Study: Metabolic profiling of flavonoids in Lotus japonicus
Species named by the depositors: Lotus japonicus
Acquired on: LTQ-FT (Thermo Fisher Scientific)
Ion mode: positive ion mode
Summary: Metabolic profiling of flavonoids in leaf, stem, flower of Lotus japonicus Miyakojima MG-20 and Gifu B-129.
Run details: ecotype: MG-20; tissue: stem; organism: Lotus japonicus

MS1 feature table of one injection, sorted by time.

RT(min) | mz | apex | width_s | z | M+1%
6.78 | 294.2650 | 4.8e5 | 8 | 1 | 15
6.78 | 702.2702 | 4.3e5 | 18 | 1 | 26
6.79 | 707.2254 | 4.9e5 | 20 | 1 | 24
6.82 | 365.1070 | 3.2e5 | 22 | 1 | 13
6.82 | 504.1948 | 1.6e5 | 6 | 1 | 16
6.86 | 322.1509 | 2.2e5 | 4 | 1 | 15
6.89 | 377.2927 | 2.0e5 | 9 | 1 | 21
6.96 | 305.1350 | 6.4e6 | 7 | 1 | 10
6.96 | 609.2643 | 1.8e5 | 5 | 1 | 24
7.04 | 294.2649 | 4.6e5 | 7 | 1 | 16
7.12 | 443.1392 | 3.3e5 | 5 | 1 | 13
7.12 | 609.2839 | 1.6e5 | 25 | 1 | 35
7.12 | 457.1186 | 1.6e5 | 5 | 1 | 16
7.17 | 256.0826 | 1.6e5 | 4 | - | -
7.18 | 403.1366 | 1.8e5 | 6 | 1 | 16
7.18 | 331.1991 | 1.8e5 | 5 | 1 | 14
7.18 | 664.1207 | 1.4e5 | 5 | 1 | 21
7.20 | 645.1912 | 3.0e5 | 6 | 1 | 22
7.20 | 627.1805 | 1.4e5 | 6 | 1 | 24
7.21 | 340.1252 | 7.3e5 | 7 | 1 | 12
7.21 | 667.1731 | 5.1e5 | 6 | 1 | 26
7.21 | 662.2179 | 4.4e5 | 6 | 1 | 24
7.21 | 683.1475 | 1.5e5 | 6 | 1 | 24
7.21 | 361.0548 | 1.4e5 | 9 | 1 | 12
7.23 | 345.0807 | 2.4e5 | 8 | 1 | 11
7.27 | 294.2650 | 4.4e5 | 14 | 1 | 15
7.30 | 271.1890 | 1.7e5 | 4 | 1 | 13
7.32 | 266.2336 | 1.6e5 | 12 | 1 | 12
7.43 | 366.2865 | 2.1e5 | 14 | 1 | 17
7.57 | 294.2649 | 4.7e5 | 16 | 1 | 16
7.76 | 252.2179 | 1.3e5 | 58 | - | -
7.80 | 294.2648 | 5.7e5 | 22 | 1 | 16
8.31 | 294.2648 | 4.7e5 | 67 | - | -
8.71 | 266.2336 | 1.5e5 | 34 | - | -
9.33 | 266.2335 | 1.5e5 | 34 | - | -
9.38 | 271.1890 | 1.3e5 | 21 | - | -
9.46 | 266.2336 | 1.5e5 | 18 | 1 | 14
9.60 | 294.2648 | 4.7e5 | 44 | - | -
10.16 | 294.2648 | 4.4e5 | 14 | - | -
10.40 | 271.1890 | 1.4e5 | 36 | - | -
10.64 | 266.2336 | 1.5e5 | 61 | - | -
10.77 | 446.9768 | 1.4e5 | 37 | - | -
10.82 | 500.0506 | 1.8e5 | 24 | - | -
10.90 | 407.0449 | 3.6e5 | 31 | 1 | 13
11.12 | 266.2337 | 1.3e5 | 24 | - | -
11.33 | 266.2336 | 1.8e5 | 13 | 1 | 13
11.38 | 294.2649 | 4.3e5 | 73 | 1 | 16
11.57 | 500.0506 | 1.5e5 | 16 | 2 | 32
11.59 | 407.0448 | 4.2e5 | 19 | 1 | 12
11.70 | 294.2649 | 3.9e5 | 9 | - | -
11.81 | 266.2336 | 1.7e5 | 27 | - | -
11.97 | 271.1890 | 1.4e5 | 16 | - | -
12.09 | 266.2335 | 1.7e5 | 4 | - | -
12.18 | 271.1889 | 1.5e5 | 17 | 1 | 13
12.21 | 266.2335 | 1.7e5 | 10 | - | -
12.46 | 271.1889 | 1.5e5 | 22 | - | -
12.55 | 266.2335 | 1.6e5 | 8 | - | -
12.62 | 266.2335 | 1.6e5 | 4 | 1 | 13
12.68 | 266.2335 | 1.5e5 | 4 | - | -
12.69 | 271.1890 | 1.5e5 | 12 | - | -
12.74 | 266.2336 | 1.6e5 | 14 | 1 | 15
12.87 | 322.1075 | 3.0e6 | 9 | 1 | 10
12.87 | 643.2093 | 2.4e5 | 8 | 1 | 22
12.88 | 469.1619 | 3.0e5 | 7 | 1 | 18
13.03 | 266.2336 | 1.6e5 | 7 | - | -
13.03 | 271.1890 | 1.5e5 | 21 | - | -
13.07 | 294.2649 | 3.7e5 | 33 | 1 | 14
13.09 | 266.2335 | 1.7e5 | 4 | 1 | 13
13.20 | 380.3022 | 2.8e5 | 10 | 1 | 20
13.22 | 496.1254 | 2.4e5 | 9 | 1 | 17
13.38 | 294.2650 | 2.5e5 | 9 | 1 | 16
13.63 | 266.2336 | 1.4e5 | 6 | - | -
13.65 | 397.0870 | 1.8e5 | 8 | 1 | 14
13.73 | 266.2335 | 1.7e5 | 6 | - | -
13.87 | 294.2649 | 3.6e5 | 19 | 1 | 15
13.92 | 380.3022 | 2.4e5 | 10 | 1 | 19
14.03 | 271.1890 | 1.7e5 | 33 | - | -
14.11 | 294.2649 | 3.9e5 | 30 | - | -
14.19 | 434.2038 | 2.0e5 | 7 | 1 | 21
14.19 | 275.1112 | 1.4e5 | 6 | 1 | 9
14.24 | 266.2336 | 2.0e5 | 32 | 1 | 13
14.29 | 271.1889 | 1.8e5 | 30 | 1 | 15
14.54 | 268.1047 | 1.2e6 | 7 | 1 | 9
14.67 | 266.2335 | 2.0e5 | 34 | - | -
14.70 | 271.1889 | 1.9e5 | 13 | - | -
15.04 | 266.2335 | 2.0e5 | 41 | - | -
15.05 | 321.1001 | 1.5e5 | 17 | - | -
15.30 | 294.2649 | 4.1e5 | 59 | 1 | 15
15.30 | 641.1932 | 4.0e5 | 7 | 1 | 23
15.32 | 321.0999 | 9.5e5 | 7 | 2 | 23
15.40 | 383.1463 | 2.2e5 | 8 | 1 | 17
15.59 | 284.1614 | 4.5e5 | 9 | 1 | 14
15.60 | 266.2335 | 1.9e5 | 49 | 1 | 14
15.67 | 294.2648 | 4.0e5 | 18 | 1 | 16
15.70 | 271.1889 | 2.1e5 | 52 | - | -
15.83 | 294.2648 | 4.3e5 | 11 | - | -
15.91 | 405.2531 | 1.9e5 | 10 | 1 | 21
16.02 | 271.1889 | 2.1e5 | 19 | - | -
16.16 | 294.2648 | 5.7e5 | 94 | 1 | 16
16.58 | 266.2336 | 2.0e5 | 35 | 1 | 16
16.60 | 270.0958 | 1.5e5 | 8 | 1 | 10
16.75 | 271.1889 | 2.1e5 | 47 | - | -
16.91 | 336.3121 | 3.3e5 | 10 | 1 | 17
17.01 | 266.2335 | 1.7e5 | 7 | 1 | 14
17.03 | 360.1779 | 2.4e5 | 8 | 1 | 14
17.20 | 266.2335 | 1.8e5 | 12 | 1 | 13
17.24 | 271.1889 | 2.2e5 | 27 | - | -
17.51 | 271.1889 | 2.1e5 | 15 | 1 | 15
17.59 | 266.2335 | 1.8e5 | 23 | 1 | 14
17.64 | 271.1889 | 2.3e5 | 52 | 1 | 14
17.67 | 266.2335 | 1.8e5 | 7 | - | -
17.69 | 294.2648 | 4.8e5 | 13 | - | -
17.83 | 266.2335 | 1.8e5 | 10 | - | -
17.97 | 266.2336 | 1.9e5 | 21 | - | -
18.23 | 311.0750 | 2.9e5 | 14 | 1 | 12
18.24 | 289.0928 | 9.5e5 | 11 | 1 | 13
18.24 | 599.1610 | 7.1e5 | 13 | 1 | 26
18.29 | 266.2336 | 1.8e5 | 5 | - | -
18.35 | 454.1727 | 4.2e5 | 8 | 1 | 20
18.40 | 414.2867 | 2.1e5 | 9 | 1 | 23
18.45 | 266.2336 | 1.9e5 | 12 | - | -
18.56 | 294.2649 | 6.0e5 | 109 | 1 | 16
18.70 | 439.1940 | 1.8e5 | 10 | 1 | 18
18.73 | 271.1889 | 2.3e5 | 25 | - | -
18.92 | 282.0958 | 1.5e5 | 4 | - | -
18.96 | 271.1890 | 2.3e5 | 23 | - | -
19.00 | 266.2336 | 2.1e5 | 31 | - | -
19.05 | 277.1404 | 1.2e6 | 6 | - | -
19.09 | 519.2208 | 1.5e6 | 14 | 1 | 23
19.09 | 277.1405 | 1.3e6 | 12 | 1 | 11
19.09 | 541.2031 | 1.0e6 | 16 | 1 | 24
19.09 | 536.2478 | 7.4e5 | 14 | 1 | 25
19.09 | 282.0959 | 7.3e5 | 12 | 1 | 11
19.09 | 260.1139 | 5.2e5 | 8 | 1 | 11
19.09 | 538.1949 | 1.7e5 | 16 | 2 | 46
19.09 | 550.1784 | 1.5e5 | 16 | 2 | 49
19.11 | 266.2337 | 2.2e5 | 13 | 1 | 13
19.11 | 667.7488 | 2.2e5 | 14 | 2 | 66
19.45 | 271.1890 | 2.5e5 | 16 | - | -
19.55 | 271.1890 | 2.5e5 | 13 | 1 | 14
19.62 | 266.2336 | 2.2e5 | 23 | 1 | 14
19.65 | 277.1404 | 2.1e6 | 5 | 1 | 10
19.65 | 305.1720 | 1.6e5 | 5 | - | -
19.71 | 305.1721 | 2.7e5 | 4 | - | -
19.73 | 675.7356 | 2.2e5 | 20 | 2 | 63
19.76 | 519.2207 | 8.3e6 | 15 | 1 | 25
19.76 | 282.0960 | 1.7e6 | 18 | 1 | 10
19.76 | 259.6108 | 3.5e5 | 14 | - | -
19.76 | 259.6119 | 2.7e5 | 16 | - | -
19.78 | 277.1405 | 2.9e6 | 14 | 1 | 11
19.78 | 260.1139 | 2.1e6 | 12 | 1 | 10
19.78 | 541.2034 | 2.1e6 | 20 | 1 | 22
19.78 | 538.1951 | 1.0e6 | 20 | 2 | 42
19.78 | 667.7493 | 4.7e5 | 20 | 2 | 61
19.78 | 546.1816 | 3.5e5 | 20 | 2 | 46
19.78 | 422.1680 | 1.8e5 | 14 | 1 | 22
19.79 | 536.2481 | 1.8e6 | 17 | - | -
19.81 | 797.8056 | 2.5e5 | 20 | - | -
19.81 | 681.2327 | 1.3e5 | 20 | 2 | 89
19.82 | 679.7329 | 3.3e5 | 20 | 2 | 61
19.82 | 550.6806 | 2.7e5 | 21 | 2 | 108
19.84 | 537.2517 | 4.1e5 | 16 | - | -
19.84 | 809.2872 | 2.1e5 | 19 | 2 | 81
19.85 | 797.3039 | 3.1e5 | 19 | - | -
19.87 | 550.1786 | 5.8e5 | 21 | - | -
19.87 | 294.2653 | 2.7e5 | 11 | - | -
19.90 | 680.7311 | 1.5e5 | 19 | - | -
19.94 | 266.2338 | 2.4e5 | 19 | - | -
19.94 | 271.1891 | 1.9e5 | 3 | - | -
20.02 | 271.1890 | 2.3e5 | 6 | - | -
20.03 | 355.1515 | 1.4e5 | 10 | 1 | 16
20.14 | 271.1889 | 2.4e5 | 16 | 1 | 14
20.36 | 294.2649 | 4.8e5 | 32 | 1 | 16
20.36 | 271.1889 | 2.4e5 | 6 | - | -
20.55 | 261.1318 | 1.4e5 | 5 | - | -
20.57 | 271.1889 | 2.3e5 | 5 | - | -
20.84 | 271.1889 | 2.3e5 | 11 | 1 | 16
21.02 | 271.1889 | 2.2e5 | 9 | - | -
21.05 | 261.1318 | 2.0e5 | 30 | - | -
21.13 | 284.2076 | 6.0e5 | 70 | 1 | 13
21.13 | 256.1764 | 1.6e5 | 42 | - | -
21.23 | 271.1889 | 2.4e5 | 6 | 1 | 14
21.35 | 271.1889 | 2.4e5 | 17 | - | -
21.40 | 284.2076 | 6.9e5 | 14 | 1 | 12
21.40 | 261.1318 | 2.6e5 | 26 | - | -
21.48 | 266.2335 | 1.9e5 | 37 | - | -
21.52 | 256.1764 | 2.2e5 | 42 | 1 | 10
21.54 | 261.1318 | 2.6e5 | 24 | - | -
21.57 | 284.2076 | 7.9e5 | 29 | 1 | 13
21.90 | 271.1889 | 2.4e5 | 20 | - | -
21.99 | 271.1889 | 2.6e5 | 8 | - | -
22.21 | 370.2965 | 3.8e5 | 12 | 1 | 23
22.21 | 360.2395 | 1.4e5 | 12 | 1 | 19
22.36 | 271.1889 | 2.6e5 | 4 | - | -
22.39 | 284.2078 | 1.6e5 | 19 | 1 | 12
22.53 | 271.1889 | 2.9e5 | 12 | - | -
22.61 | 294.2649 | 5.2e5 | 134 | 1 | 15
22.61 | 271.1891 | 3.0e5 | 10 | 1 | 15
22.63 | 266.2336 | 2.8e5 | 50 | - | -
22.63 | 279.1562 | 2.2e5 | 4 | - | -
22.64 | 262.1296 | 1.9e5 | 4 | - | -
22.64 | 810.4190 | 1.6e5 | 450 | 2 | 88
22.72 | 684.7722 | 5.9e5 | 15 | - | -
22.72 | 673.7923 | 2.1e5 | 15 | - | -
22.73 | 803.3512 | 6.3e5 | 15 | 1 | 31
22.75 | 672.7886 | 9.4e5 | 15 | 2 | 58
22.75 | 554.2102 | 6.2e5 | 16 | 1 | 6
22.75 | 811.3373 | 1.5e5 | 14 | 2 | 70
22.76 | 279.1563 | 1.8e6 | 10 | 1 | 11
22.76 | 284.1117 | 1.3e6 | 13 | - | -
22.76 | 545.2352 | 1.0e6 | 15 | 1 | 21
22.76 | 424.1836 | 3.5e5 | 13 | 1 | 19
22.76 | 686.2724 | 2.3e5 | 15 | 2 | 114
22.76 | 681.2771 | 1.9e5 | 15 | 2 | 46
22.76 | 550.7150 | 1.6e5 | 16 | 2 | 34
22.78 | 523.2523 | 6.2e6 | 12 | 1 | 24
22.78 | 540.2798 | 7.0e5 | 13 | 1 | 22
22.78 | 261.6266 | 2.6e5 | 11 | - | -
22.78 | 261.6277 | 2.0e5 | 13 | - | -
22.80 | 685.2741 | 3.7e5 | 15 | 2 | 85
22.80 | 815.3351 | 2.7e5 | 14 | 2 | 64
22.80 | 933.9144 | 2.3e5 | 14 | 2 | 93
22.81 | 262.1297 | 6.1e5 | 10 | 1 | 10
22.81 | 803.8530 | 4.4e5 | 15 | 1 | 19
22.81 | 550.2131 | 3.7e5 | 16 | - | -
22.81 | 680.7752 | 3.2e5 | 15 | - | -
22.81 | 554.7121 | 3.0e5 | 15 | 2 | 99
22.81 | 817.3340 | 1.4e5 | 12 | 2 | 59
22.82 | 542.2267 | 5.6e5 | 16 | 2 | 49
22.88 | 294.2653 | 3.7e5 | 5 | 1 | 17
22.92 | 609.2834 | 4.1e5 | 417 | 1 | 33
22.92 | 266.2336 | 2.9e5 | 33 | 1 | 12
22.92 | 378.1413 | 2.5e5 | 8 | 1 | 14
22.92 | 271.1892 | 2.4e5 | 7 | - | -
22.92 | 383.0967 | 2.2e5 | 8 | 1 | 14
22.92 | 441.2101 | 1.4e5 | 10 | - | -
22.98 | 271.1890 | 2.9e5 | 4 | - | -
23.01 | 1123.6864 | 1.4e5 | 106 | 1 | 66
23.04 | 294.2649 | 6.2e5 | 37 | 1 | 16
23.04 | 284.2078 | 1.4e5 | 17 | - | -
23.10 | 474.1750 | 4.3e5 | 10 | 1 | 21
23.12 | 271.1889 | 2.8e5 | 8 | - | -
23.16 | 271.1889 | 2.8e5 | 4 | - | -
23.24 | 271.1889 | 2.8e5 | 10 | - | -
23.50 | 271.1889 | 2.9e5 | 9 | 1 | 15
23.54 | 294.2649 | 4.9e5 | 13 | - | -
23.67 | 283.1762 | 2.1e5 | 6 | - | -
23.99 | 300.2026 | 9.4e5 | 33 | - | -
24.01 | 328.2339 | 1.3e6 | 35 | 1 | 14
24.01 | 305.1581 | 6.3e5 | 33 | - | -
24.01 | 283.1761 | 3.5e5 | 31 | 1 | 12
24.31 | 271.1889 | 2.7e5 | 41 | - | -
24.42 | 271.1889 | 2.9e5 | 6 | 1 | 14
24.51 | 328.2342 | 1.9e5 | 7 | - | -
24.56 | 266.2336 | 2.3e5 | 79 | 1 | 13
24.59 | 294.2649 | 4.5e5 | 44 | 1 | 16
24.61 | 328.2344 | 1.6e5 | 23 | - | -
24.65 | 271.1889 | 3.1e5 | 16 | - | -
24.70 | 609.1965 | 1.3e5 | 8 | 1 | 26
24.72 | 453.2982 | 3.4e5 | 10 | 1 | 24
24.72 | 409.1890 | 2.5e5 | 8 | 1 | 21
24.73 | 623.2114 | 1.5e6 | 8 | 1 | 29
24.73 | 271.1891 | 3.4e5 | 4 | - | -
24.76 | 419.1205 | 1.5e5 | 11 | - | -
24.81 | 593.2009 | 6.8e5 | 9 | 1 | 30
24.82 | 448.1961 | 1.5e5 | 8 | 1 | 19
24.84 | 266.2337 | 2.0e5 | 8 | - | -
24.86 | 406.1362 | 1.5e5 | 9 | 1 | 17
24.90 | 266.2336 | 2.1e5 | 4 | 1 | 14
25.05 | 294.2649 | 4.3e5 | 26 | 1 | 15
25.12 | 271.1889 | 3.4e5 | 7 | 1 | 14
25.16 | 406.1360 | 1.8e5 | 10 | 1 | 16
25.31 | 375.0933 | 1.9e6 | 9 | 1 | 16
25.33 | 397.0757 | 3.1e5 | 11 | 1 | 16
25.33 | 771.1632 | 2.2e5 | 7 | 1 | 31
25.33 | 749.1813 | 1.5e5 | 7 | 1 | 33
25.42 | 271.1890 | 3.1e5 | 16 | 1 | 15
25.44 | 294.2649 | 4.5e5 | 25 | - | -
25.50 | 266.2336 | 2.2e5 | 37 | 1 | 15
25.69 | 294.2649 | 4.8e5 | 25 | - | -
25.85 | 266.2336 | 2.2e5 | 37 | - | -
25.88 | 271.1889 | 3.4e5 | 27 | - | -
25.94 | 327.2025 | 1.4e5 | 4 | 1 | 8
26.03 | 372.2604 | 1.3e6 | 14 | 1 | 17
26.05 | 344.2288 | 2.2e6 | 14 | 1 | 14
26.05 | 349.1845 | 7.8e5 | 16 | 1 | 16
26.08 | 327.2025 | 3.7e5 | 13 | 1 | 16
26.31 | 294.2649 | 5.2e5 | 44 | 1 | 16
26.48 | 271.1889 | 3.4e5 | 8 | 1 | 13
26.59 | 271.1889 | 3.5e5 | 12 | - | -
26.61 | 346.1146 | 2.0e5 | 11 | 1 | 14
26.63 | 363.1413 | 2.0e5 | 11 | 1 | 13
26.64 | 359.1351 | 2.6e5 | 8 | 1 | 15
26.64 | 266.2336 | 2.0e5 | 32 | 1 | 14
26.74 | 266.2336 | 2.1e5 | 10 | - | -
26.81 | 271.1890 | 3.5e5 | 7 | 1 | 1
26.83 | 399.1664 | 1.4e6 | 10 | 1 | 20
26.83 | 855.3312 | 1.7e5 | 9 | 1 | 38
26.84 | 434.2038 | 7.6e5 | 10 | 1 | 20
26.84 | 439.1593 | 5.8e5 | 13 | 1 | 19
26.84 | 850.3759 | 2.0e5 | 7 | 1 | 36
26.97 | 266.2336 | 2.1e5 | 9 | - | -
27.17 | 294.2649 | 4.9e5 | 31 | - | -
27.28 | 271.1889 | 3.8e5 | 25 | - | -
27.30 | 344.1354 | 2.5e5 | 9 | 1 | 16
27.34 | 689.2442 | 1.4e5 | 8 | 1 | 30
27.36 | 294.2650 | 5.2e5 | 7 | - | -
27.36 | 271.1890 | 3.8e5 | 18 | 1 | 14
27.42 | 346.1145 | 2.1e6 | 12 | 1 | 15
27.42 | 363.1412 | 1.3e6 | 12 | 1 | 14
27.42 | 368.0967 | 6.2e5 | 14 | 1 | 15
27.42 | 380.0337 | 1.3e5 | 270 | - | -
27.44 | 708.2498 | 8.7e5 | 9 | 1 | 29
27.44 | 691.2232 | 7.5e5 | 9 | 1 | 30
27.44 | 713.2051 | 6.7e5 | 10 | 1 | 30
27.45 | 753.1374 | 1.5e5 | 12 | 1 | 29
27.48 | 294.2650 | 5.5e5 | 18 | - | -
27.59 | 266.2336 | 2.6e5 | 40 | - | -
27.67 | 271.1889 | 4.1e5 | 5 | 1 | 13
27.72 | 271.1890 | 3.9e5 | 11 | 1 | 14
27.75 | 773.2180 | 1.4e5 | 7 | 1 | 35
27.76 | 476.1783 | 7.1e5 | 10 | 1 | 20
27.76 | 934.3245 | 3.0e5 | 7 | 1 | 43
27.76 | 481.1338 | 2.9e5 | 10 | 1 | 22
27.89 | 388.2553 | 1.8e6 | 10 | 1 | 17
27.89 | 416.2869 | 8.1e5 | 10 | 1 | 19
27.89 | 393.2109 | 6.4e5 | 11 | 1 | 16
27.89 | 294.2650 | 3.5e5 | 4 | - | -
27.89 | 371.2290 | 2.2e5 | 9 | 1 | 19
28.06 | 389.2185 | 3.1e5 | 8 | 1 | 19
28.17 | 1123.6858 | 1.3e5 | 137 | 1 | 64
28.24 | 266.2336 | 2.5e5 | 47 | - | -
28.40 | 271.1889 | 3.9e5 | 37 | - | -
28.45 | 294.2649 | 4.7e5 | 38 | 1 | 16
28.57 | 545.0474 | 1.3e5 | 19 | - | -
28.60 | 500.1099 | 3.2e5 | 17 | 2 | 44
28.60 | 263.0537 | 1.7e5 | 13 | - | -
28.67 | 620.1426 | 2.8e5 | 16 | 2 | 62
28.67 | 503.1185 | 1.8e5 | 15 | - | -
28.71 | 535.0562 | 1.3e5 | 19 | 1 | 23
28.74 | 543.0503 | 2.3e5 | 20 | 1 | 21
28.74 | 380.0338 | 1.5e5 | 126 | - | -
28.76 | 271.1890 | 3.4e5 | 6 | - | -
28.81 | 266.2336 | 2.4e5 | 22 | - | -
28.88 | 271.1890 | 4.2e5 | 9 | 1 | 13
28.93 | 266.2336 | 2.4e5 | 7 | - | -
28.98 | 294.2650 | 4.9e5 | 20 | 1 | 15
28.98 | 409.1852 | 2.2e5 | 10 | 1 | 18
28.99 | 266.2337 | 2.5e5 | 5 | 1 | 15
29.01 | 404.2297 | 3.5e5 | 11 | 1 | 20
29.05 | 757.2224 | 3.6e6 | 9 | 1 | 37
29.05 | 378.6119 | 1.6e5 | 8 | 2 | 26
29.07 | 779.2060 | 3.4e5 | 10 | 1 | 34
29.09 | 271.1890 | 5.1e5 | 24 | 1 | 13
29.43 | 307.0937 | 1.5e5 | 6 | 1 | 15
29.44 | 432.2819 | 8.5e5 | 9 | 1 | 19
29.44 | 460.3135 | 3.6e5 | 9 | 1 | 19
29.44 | 365.1569 | 3.3e5 | 10 | 1 | 14
29.44 | 348.1303 | 3.2e5 | 10 | 1 | 12
29.44 | 437.2375 | 3.0e5 | 9 | 1 | 18
29.44 | 370.1123 | 2.4e5 | 10 | 1 | 14
29.57 | 271.1889 | 4.2e5 | 22 | - | -
29.57 | 387.2029 | 2.0e5 | 9 | 1 | 19
29.58 | 266.2336 | 2.5e5 | 15 | - | -
29.65 | 886.2659 | 2.7e5 | 8 | 1 | 42
29.65 | 908.2483 | 1.5e5 | 8 | 1 | 38
29.68 | 266.2336 | 2.6e5 | 35 | 1 | 14
29.77 | 294.2649 | 6.6e5 | 82 | 1 | 15
29.77 | 252.2179 | 1.4e5 | 52 | 1 | 12
29.86 | 307.0936 | 1.6e5 | 7 | 1 | 14
30.24 | 557.2004 | 1.7e5 | 10 | 1 | 26
30.38 | 266.2336 | 2.8e5 | 29 | - | -
30.41 | 294.2649 | 5.1e5 | 10 | - | -
30.44 | 485.1676 | 2.0e5 | 10 | 1 | 22
30.44 | 520.2049 | 1.4e5 | 10 | 1 | 21
30.55 | 271.1889 | 4.5e5 | 54 | - | -
30.71 | 266.2336 | 2.7e5 | 6 | - | -
30.72 | 371.2080 | 1.6e5 | 9 | 1 | 22
30.74 | 335.1350 | 1.4e5 | 4 | - | -
30.78 | 588.1956 | 1.4e5 | 8 | 1 | 26
30.80 | 476.3089 | 3.4e5 | 9 | 1 | 19
30.80 | 504.3405 | 1.5e5 | 9 | 1 | 21
30.83 | 294.2651 | 4.9e5 | 6 | - | -
30.83 | 266.2337 | 2.6e5 | 5 | 1 | 15
30.85 | 353.1457 | 1.0e6 | 11 | 1 | 15
30.85 | 370.1724 | 6.6e5 | 11 | 1 | 13
30.85 | 375.1278 | 4.6e5 | 12 | 1 | 13
30.85 | 335.1351 | 3.6e5 | 10 | 1 | 13
30.85 | 705.2857 | 3.4e5 | 8 | 1 | 30
30.85 | 727.2675 | 3.1e5 | 9 | 1 | 28
30.85 | 722.3125 | 1.5e5 | 8 | 1 | 33
30.92 | 266.2337 | 2.6e5 | 6 | - | -
30.99 | 266.2336 | 2.6e5 | 17 | - | -
31.02 | 727.2114 | 6.7e5 | 8 | 1 | 34
31.06 | 510.1816 | 1.7e5 | 9 | 1 | 25
31.11 | 294.2650 | 4.9e5 | 15 | - | -
31.23 | 294.2649 | 5.0e5 | 31 | - | -
31.42 | 611.1636 | 2.3e5 | 9 | 1 | 31
31.60 | 266.2336 | 2.7e5 | 36 | - | -
31.61 | 480.1707 | 2.8e5 | 8 | 1 | 24
